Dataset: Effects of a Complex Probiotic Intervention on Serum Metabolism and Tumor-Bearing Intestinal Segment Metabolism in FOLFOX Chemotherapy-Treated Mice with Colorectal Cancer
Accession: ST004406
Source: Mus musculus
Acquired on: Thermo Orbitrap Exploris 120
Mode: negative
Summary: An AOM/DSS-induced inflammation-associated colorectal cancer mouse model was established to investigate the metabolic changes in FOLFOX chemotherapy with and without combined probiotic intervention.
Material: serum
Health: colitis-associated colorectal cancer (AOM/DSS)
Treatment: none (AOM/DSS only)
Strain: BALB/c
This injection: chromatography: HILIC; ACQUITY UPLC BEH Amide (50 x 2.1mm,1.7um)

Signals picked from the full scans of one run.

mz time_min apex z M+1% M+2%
141.016 0.15 2.6e6 - - -
355.823 0.21 2.2e6 - - -
465.303 0.22 1.6e9 1 30 3
201.022 0.22 6.7e7 1 8 5
479.318 0.22 6.3e7 1 31 -
477.302 0.22 4.5e7 1 30 -
188.985 0.22 4.1e7 1 5 -
931.612 0.22 3.3e7 1 64 -
493.334 0.22 3.0e7 1 26 -
349.001 0.22 2.1e7 1 21 -
491.318 0.22 1.0e7 - - -
265.147 0.22 9.2e6 - - -
337.037 0.22 5.2e6 - - -
547.306 0.22 4.3e6 - - -
505.333 0.22 3.4e6 - - -
204.980 0.22 3.1e6 - - -
563.279 0.22 2.5e6 - - -
172.991 0.23 5.0e8 1 6 5
187.006 0.23 2.5e8 1 7 4
321.042 0.23 1.1e8 1 15 4
333.006 0.23 2.3e7 1 18 -
339.199 0.23 1.9e7 1 18 -
463.287 0.23 1.3e7 1 28 -
93.034 0.23 8.7e6 - - -
245.048 0.23 6.3e6 - - -
203.001 0.23 6.0e6 - - -
363.017 0.23 4.3e6 - - -
153.019 0.23 3.6e6 - - -
173.990 0.23 3.3e6 - - -
107.050 0.23 2.8e6 - - -
186.045 0.23 2.7e6 - - -
213.148 0.23 1.8e6 - - -
311.167 0.24 2.7e7 1 19 -
325.183 0.24 2.2e7 1 19 -
297.152 0.24 1.2e7 - - -
509.328 0.24 2.4e6 1 54 -
253.017 0.24 1.9e6 - - -
353.033 0.24 1.8e6 - - -
212.001 0.25 1.6e9 1 9 5
223.027 0.25 1.4e7 - - -
239.059 0.25 1.3e7 - - -
112.985 0.25 1.2e7 - - -
313.077 0.25 8.7e6 - - -
165.040 0.25 8.6e6 - - -
79.957 0.25 6.9e6 - - -
462.966 0.25 6.8e6 - - -
303.051 0.25 4.9e6 - - -
126.904 0.25 4.4e6 - - -
470.068 0.25 4.4e6 - - -
188.001 0.25 4.3e6 - - -
297.046 0.25 3.4e6 - - -
79.955 0.25 3.4e6 - - -
294.004 0.25 1.9e6 - - -
240.058 0.25 1.8e6 - - -
602.444 0.26 4.4e7 1 35 -
653.299 0.26 4.2e7 1 39 -
425.162 0.26 2.1e7 1 25 -
574.449 0.26 2.1e7 - - -
588.465 0.26 2.0e7 - - -
616.460 0.26 1.4e7 - - -
205.159 0.26 1.4e7 - - -
217.017 0.26 1.0e7 - - -
677.533 0.26 8.6e6 - - -
627.518 0.26 8.2e6 - - -
984.738 0.26 7.3e6 - - -
1012.768 0.26 7.1e6 - - -
588.429 0.26 6.0e6 - - -
699.517 0.26 6.0e6 - - -
498.099 0.26 4.4e6 - - -
725.532 0.26 3.3e6 - - -
233.011 0.26 2.9e6 - - -
1011.757 0.26 2.7e6 - - -
1015.788 0.26 2.7e6 - - -
227.996 0.26 2.5e6 - - -
413.197 0.27 3.0e7 1 24 -
279.994 0.27 7.3e6 - - -
141.016 0.27 5.2e6 - - -
988.767 0.27 4.8e6 - - -
146.965 0.27 3.9e6 - - -
257.138 0.27 3.1e6 - - -
239.128 0.29 6.9e7 - - -
195.138 0.29 5.3e7 - - -
429.193 0.30 2.8e7 - - -
311.294 0.30 1.3e7 - - -
337.309 0.30 9.0e6 - - -
774.538 0.30 3.0e6 1 78 -
89.024 0.30 2.6e6 - - -
399.219 0.30 2.2e6 - - -
279.232 0.31 2.6e9 1 19 3
281.247 0.31 2.0e9 1 19 2
327.232 0.31 8.8e8 1 24 -
303.232 0.31 7.0e8 1 23 2
283.263 0.31 3.9e8 1 19 2
561.487 0.31 1.0e8 - - -
329.247 0.31 9.0e7 - - -
305.247 0.31 8.3e7 1 24 -
563.502 0.31 6.4e7 1 47 -
535.471 0.31 5.5e7 - - -
309.279 0.31 5.2e7 - - -
537.487 0.31 4.6e7 - - -
307.263 0.31 4.3e7 1 29 -
301.216 0.31 3.9e7 1 23 -
293.175 0.31 2.2e7 - - -
565.518 0.31 2.0e7 1 38 10
511.471 0.31 1.9e7 - - -
267.231 0.31 1.4e7 1 19 -
631.470 0.31 1.4e7 - - -
297.243 0.31 1.0e7 - - -
533.455 0.31 1.0e7 - - -
609.486 0.31 8.5e6 1 38 -
297.279 0.31 8.4e6 - - -
608.474 0.31 7.1e6 - - -
295.262 0.31 6.8e6 - - -
587.502 0.31 6.3e6 1 45 -
237.148 0.31 5.1e6 - - -
325.216 0.31 4.8e6 - - -
249.185 0.31 4.7e6 - - -
509.455 0.31 4.7e6 - - -
540.505 0.31 4.0e6 - - -
223.133 0.31 4.0e6 - - -
1062.804 0.31 3.5e6 - - -
157.123 0.31 3.3e6 - - -
750.540 0.31 3.3e6 - - -
627.459 0.31 3.0e6 - - -
315.231 0.31 2.6e6 - - -
590.522 0.31 2.5e6 - - -
199.169 0.31 2.0e6 - - -
816.572 0.32 2.5e7 1 48 -
844.603 0.32 1.3e7 1 48 -
840.572 0.32 1.3e7 1 45 -
864.573 0.32 8.8e6 - - -
868.603 0.32 8.0e6 - - -
842.587 0.32 6.7e6 - - -
1036.790 0.32 4.6e6 1 64 -
1060.791 0.32 3.2e6 1 55 -
1012.790 0.32 3.2e6 - - -
129.055 0.33 1.1e7 - - -
1038.804 0.33 5.3e6 1 51 -
1040.818 0.33 3.2e6 - - -
361.235 0.33 2.8e6 - - -
1086.804 0.33 2.4e6 1 72 -
249.006 0.34 8.0e6 - - -
1064.820 0.34 4.7e6 1 63 -
429.284 0.34 4.1e6 - - -
363.250 0.34 2.6e6 - - -
1063.809 0.34 1.8e6 - - -
375.219 0.35 8.9e6 1 24 -
427.268 0.35 3.6e6 - - -
335.078 0.35 3.6e6 - - -
1088.820 0.35 2.7e6 1 77 -
599.442 0.35 2.1e6 - - -
1084.791 0.35 2.0e6 - - -
254.981 0.36 2.8e7 - - -
281.274 0.36 3.6e6 - - -
625.445 0.36 3.0e6 - - -
649.446 0.36 1.9e6 - - -
562.490 0.37 3.1e7 - - -
631.470 0.37 1.7e7 1 41 26
583.470 0.37 1.3e7 1 32 -
609.486 0.37 1.0e7 1 44 -
585.486 0.37 9.9e6 1 43 -
281.227 0.37 6.9e6 - - -
677.451 0.37 5.8e6 1 41 -
673.445 0.37 5.0e6 - - -
629.451 0.37 3.7e6 1 30 -
589.518 0.37 3.5e6 - - -
282.243 0.37 3.2e6 - - -
605.453 0.37 3.0e6 1 53 -
415.214 0.37 2.5e6 - - -
430.196 0.37 2.4e6 - - -
653.452 0.37 2.3e6 - - -
693.427 0.37 2.1e6 - - -
284.257 0.37 2.0e6 - - -
255.232 0.38 1.5e9 1 17 1
327.232 0.38 7.1e8 1 23 2
253.216 0.38 1.7e8 1 17 6
277.216 0.38 1.2e8 1 20 -
559.471 0.38 6.1e7 1 44 -
535.471 0.38 5.3e7 1 34 -
427.178 0.38 4.3e7 1 24 -
655.470 0.38 2.8e7 1 49 22
511.471 0.38 2.7e7 1 35 -
269.247 0.38 2.7e7 1 20 -
344.152 0.38 2.4e7 - - -
607.471 0.38 1.8e7 1 42 -
538.490 0.38 1.5e7 - - -
263.022 0.38 1.2e7 - - -
533.455 0.38 9.3e6 1 35 -
557.455 0.38 9.0e6 1 51 -
330.136 0.38 7.5e6 - - -
509.456 0.38 5.7e6 - - -
275.201 0.38 4.7e6 - - -
581.454 0.38 4.0e6 1 42 -
279.263 0.38 3.7e6 - - -
173.071 0.38 3.5e6 - - -
540.506 0.38 3.2e6 - - -
119.975 0.38 1.9e6 - - -
227.201 0.40 1.4e8 1 17 -
225.185 0.40 2.5e7 - - -
241.216 0.40 2.3e7 1 18 -
171.056 0.40 1.6e7 1 8 -
249.185 0.40 1.2e7 - - -
251.201 0.40 1.1e7 - - -
351.219 0.40 8.5e6 1 18 -
325.216 0.40 4.4e6 - - -
403.269 0.40 4.0e6 - - -
213.185 0.40 2.6e6 - - -
148.040 0.40 2.1e6 - - -
343.226 0.41 2.1e8 1 24 -
317.211 0.41 5.9e7 1 20 -
345.242 0.41 5.6e7 - - -
347.258 0.41 2.9e7 - - -
199.169 0.41 2.8e7 - - -
223.169 0.41 1.9e7 - - -
197.154 0.41 9.5e6 - - -
315.195 0.41 2.1e6 - - -
319.227 0.42 1.1e9 1 21 2
295.226 0.42 4.4e7 1 19 -
883.530 0.42 2.6e7 1 53 19
321.242 0.42 2.6e7 - - -
297.242 0.42 2.5e7 1 19 -
299.258 0.42 1.0e7 - - -
183.138 0.42 8.0e6 - - -
309.169 0.42 6.3e6 - - -
195.138 0.42 5.8e6 - - -
205.034 0.42 3.6e6 - - -
401.229 0.42 2.5e6 - - -
859.529 0.42 2.4e6 1 26 -
855.499 0.42 2.2e6 1 38 -
129.055 0.43 1.9e8 1 6 -
157.123 0.43 6.0e7 - - -
335.221 0.43 4.6e7 1 24 -
293.211 0.43 8.9e6 1 20 -
221.154 0.43 8.8e6 - - -
279.195 0.43 8.1e6 - - -
269.211 0.43 6.6e6 1 21 -
267.195 0.43 6.6e6 - - -
169.123 0.43 6.5e6 - - -
195.102 0.43 2.9e6 - - -
265.143 0.43 2.5e6 - - -
263.999 0.43 2.3e6 - - -
265.180 0.43 2.1e6 - - -
239.164 0.44 2.5e7 1 16 -
431.209 0.44 2.1e7 1 23 -
241.180 0.44 1.9e7 - - -
447.133 0.44 1.8e7 1 20 -
158.201 0.44 1.0e7 - - -
185.117 0.44 9.9e6 - - -
143.107 0.44 8.6e6 - - -
187.133 0.44 5.4e6 - - -
80.916 0.44 3.8e6 - - -
243.195 0.44 3.6e6 - - -
337.237 0.44 2.5e6 - - -
279.159 0.44 2.5e6 - - -
333.206 0.44 2.5e6 - - -
251.128 0.45 3.7e6 - - -
443.173 0.45 3.2e6 - - -
94.980 0.45 3.1e6 - - -
196.028 0.45 2.6e6 - - -
778.480 0.45 1.9e6 - - -
780.480 0.45 1.9e6 - - -
297.133 0.46 1.2e7 1 19 -
213.149 0.46 5.0e6 1 12 -
379.057 0.46 3.0e6 - - -
377.059 0.46 3.0e6 - - -
357.154 0.46 3.0e6 1 17 -
80.917 0.47 1.3e8 - - -
202.050 0.47 5.0e7 1 13 -
182.824 0.47 3.3e6 - - -
215.164 0.47 2.8e6 1 11 -
313.237 0.47 2.7e6 1 22 -
449.149 0.47 2.1e6 - - -
115.040 0.48 4.6e7 1 6 1
129.092 0.48 1.8e6 - - -
80.916 0.49 1.1e8 - - -
78.919 0.49 9.6e7 - - -
253.143 0.49 8.3e6 1 15 -
207.102 0.49 5.3e6 1 12 -
423.237 0.49 3.0e6 1 27 -
359.185 0.51 3.6e6 1 22 -
113.024 0.52 3.4e6 - - -
876.609 0.54 4.0e6 1 56 -
848.576 0.54 3.2e6 1 56 -
122.975 0.54 2.8e6 - - -
187.133 0.54 2.7e6 1 10 -
878.629 0.54 2.5e6 1 52 -
912.572 0.54 2.5e6 1 52 -
892.603 0.55 4.9e7 1 53 24
890.588 0.55 2.4e7 1 51 -
802.572 0.55 1.1e7 1 49 -
89.024 0.55 7.1e6 - - -
87.008 0.55 5.7e6 - - -
852.610 0.55 4.9e6 1 52 -
824.577 0.55 4.9e6 1 57 -
115.076 0.55 4.8e6 - - -
871.577 0.55 4.1e6 1 58 20
149.060 0.55 4.0e6 - - -
888.571 0.55 3.2e6 1 62 -
183.065 0.55 2.6e6 1 9 -
882.615 0.55 2.4e6 1 53 -
850.593 0.55 2.4e6 1 59 -
868.603 0.56 1.1e8 1 51 17
864.572 0.56 8.7e7 1 52 -
866.587 0.56 4.5e7 1 43 -
111.019 0.56 4.3e7 1 4 -
774.541 0.56 3.9e7 1 51 -
772.525 0.56 1.1e7 1 49 -
804.586 0.56 1.1e7 1 50 -
854.583 0.56 5.0e6 1 48 23
96.512 0.56 4.3e6 - - -
96.064 0.56 3.6e6 - - -
878.582 0.56 2.4e6 1 60 28
826.595 0.56 2.2e6 1 62 69
96.623 0.56 2.2e6 - - -
840.572 0.57 1.3e8 1 51 -
746.510 0.57 4.9e7 1 47 -
750.540 0.57 3.1e7 1 45 -
776.555 0.57 2.4e7 1 49 -
778.571 0.57 1.2e7 1 49 -
93.397 0.57 5.7e6 - - -
345.206 0.57 4.1e6 1 28 -
843.549 0.57 3.9e6 - - -
353.232 0.57 2.8e6 1 29 -
93.509 0.57 2.7e6 - - -
760.525 0.57 2.5e6 1 51 -
808.618 0.57 2.4e6 1 48 -
293.175 0.57 2.2e6 - - -
82.946 0.57 2.0e6 - - -
928.587 0.57 1.9e6 1 48 -
722.510 0.58 2.9e7 1 50 25
748.524 0.58 2.4e7 1 40 -
752.555 0.58 1.4e7 1 42 20
780.587 0.58 1.2e7 1 52 19
90.730 0.58 3.0e6 - - -
858.619 0.58 2.7e6 1 65 15
790.534 0.58 2.6e6 1 49 -
93.957 0.58 2.1e6 - - -
844.603 0.59 9.9e7 1 53 21
830.587 0.59 6.3e6 1 46 -
766.536 0.59 6.1e6 1 50 -
241.082 0.59 4.5e6 1 9 -
764.518 0.59 4.3e6 1 34 -
93.845 0.59 3.9e6 - - -
847.579 0.59 2.7e6 - - -
788.518 0.59 2.2e6 1 48 -
301.103 0.59 2.0e6 - - -
814.557 0.61 3.7e6 1 45 -
90.955 0.61 2.5e6 - - -
816.573 0.62 2.3e8 1 49 -
819.549 0.62 7.1e6 1 50 -
90.842 0.62 4.8e6 - - -
792.573 0.63 1.9e7 1 49 11
726.541 0.63 7.1e6 1 49 -
698.510 0.63 6.1e6 1 47 -
738.504 0.63 4.3e6 1 45 -
762.504 0.63 3.4e6 1 56 -
501.299 0.63 3.0e6 1 35 -
129.055 0.63 2.8e6 - - -
802.558 0.63 2.1e6 1 49 -
728.557 0.64 1.3e7 1 39 -
742.536 0.64 8.7e6 1 42 -
700.525 0.64 7.6e6 1 40 -
756.588 0.64 6.0e6 1 49 -
716.520 0.64 5.8e6 1 45 11
271.190 0.64 5.3e6 1 20 -
730.571 0.64 4.4e6 1 41 -
714.505 0.64 4.3e6 1 50 -
165.055 0.64 4.1e6 1 9 -
329.174 0.64 3.6e6 1 19 -
740.519 0.64 3.4e6 1 46 -
744.550 0.64 2.9e6 1 46 -
266.139 0.64 2.4e6 1 15 -
702.540 0.64 2.3e6 1 36 -
171.102 0.65 4.4e6 - - -
457.279 0.65 4.3e6 1 24 -
188.071 0.65 3.5e6 - - -
101.024 0.65 3.1e6 - - -
463.341 0.65 3.1e6 1 31 -
226.144 0.65 2.7e6 1 15 -
333.206 0.65 2.7e6 1 23 -
94.980 0.65 2.7e6 - - -
99.008 0.65 2.0e6 - - -
121.029 0.66 7.1e6 1 8 -
159.102 0.66 4.8e6 1 9 -
459.295 0.66 3.9e6 1 26 -
122.975 0.66 3.5e6 - - -
433.279 0.66 3.1e6 1 25 -
898.576 0.66 2.2e6 1 62 -
349.237 0.66 1.9e6 1 24 -
377.232 0.66 1.8e6 1 23 -
113.024 0.67 3.8e7 1 5 -
131.034 0.67 1.8e7 1 5 -
89.024 0.67 1.3e7 1 4 -
177.040 0.67 1.2e7 1 7 37
149.045 0.67 1.0e7 1 6 11
85.029 0.67 9.3e6 1 4 -
71.014 0.67 6.8e6 1 4 -
111.019 0.67 5.1e6 - - -
213.016 0.67 4.5e6 1 6 -
117.019 0.67 3.6e6 - - -
